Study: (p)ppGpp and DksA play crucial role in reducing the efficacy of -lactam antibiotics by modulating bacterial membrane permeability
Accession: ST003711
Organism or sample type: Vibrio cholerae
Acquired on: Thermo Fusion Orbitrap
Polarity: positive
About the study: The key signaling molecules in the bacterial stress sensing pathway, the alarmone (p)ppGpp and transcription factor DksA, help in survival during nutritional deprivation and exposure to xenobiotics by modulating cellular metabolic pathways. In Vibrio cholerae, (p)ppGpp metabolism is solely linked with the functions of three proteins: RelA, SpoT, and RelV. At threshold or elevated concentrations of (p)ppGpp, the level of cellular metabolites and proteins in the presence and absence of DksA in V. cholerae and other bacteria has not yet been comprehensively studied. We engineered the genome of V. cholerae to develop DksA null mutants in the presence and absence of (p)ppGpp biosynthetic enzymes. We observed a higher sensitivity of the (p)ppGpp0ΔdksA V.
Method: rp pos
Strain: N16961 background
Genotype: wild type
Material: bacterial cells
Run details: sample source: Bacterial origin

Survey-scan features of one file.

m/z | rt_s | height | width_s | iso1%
305.1904 | 740 | 8.0e3 | 11 | -
79.0543 | 740 | 7.4e3 | 18 | -
172.9787 | 742 | 2.5e4 | 14 | -
205.0119 | 742 | 2.0e4 | 56 | -
168.0080 | 742 | 1.6e4 | 99 | -
284.9285 | 742 | 5.6e3 | 14 | -
235.1904 | 744 | 9.9e3 | 76 | -
237.1851 | 744 | 6.7e3 | 7 | -
307.1123 | 744 | 6.6e3 | 25 | -
107.0284 | 746 | 1.3e4 | 49 | -
158.0964 | 746 | 7.5e3 | 21 | -
217.1434 | 746 | 6.2e3 | 37 | -
173.0808 | 746 | 6.2e3 | 12 | -
141.0910 | 747 | 1.9e4 | 12 | -
478.1464 | 747 | 1.2e4 | 106 | -
88.9685 | 747 | 8.7e3 | 19 | -
173.9615 | 747 | 7.8e3 | 41 | -
139.9529 | 747 | 7.4e3 | 35 | -
218.1832 | 747 | 6.8e3 | 30 | -
127.9794 | 747 | 6.8e3 | 18 | -
138.0550 | 747 | 5.6e3 | 11 | -
129.0539 | 749 | 7.5e3 | 16 | -
164.0804 | 749 | 6.5e3 | 12 | -
161.0808 | 749 | 6.3e3 | 25 | -
171.0628 | 749 | 5.7e3 | 14 | -
149.9974 | 751 | 3.0e4 | 82 | -
196.0029 | 751 | 2.2e4 | 80 | -
234.9462 | 751 | 1.1e4 | 44 | -
136.1050 | 751 | 8.7e3 | 42 | -
334.1887 | 753 | 1.0e4 | 55 | -
208.1777 | 753 | 7.3e3 | 19 | -
203.1430 | 753 | 6.8e3 | 75 | -
179.1055 | 753 | 6.8e3 | 37 | -
163.0753 | 753 | 6.2e3 | 21 | -
280.0968 | 753 | 5.6e3 | 12 | -
171.9791 | 753 | 5.5e3 | 19 | -
185.0809 | 754 | 9.6e3 | 21 | -
284.9286 | 756 | 7.0e3 | 28 | -
200.2009 | 756 | 5.7e3 | 14 | -
145.0972 | 756 | 5.4e3 | 19 | -
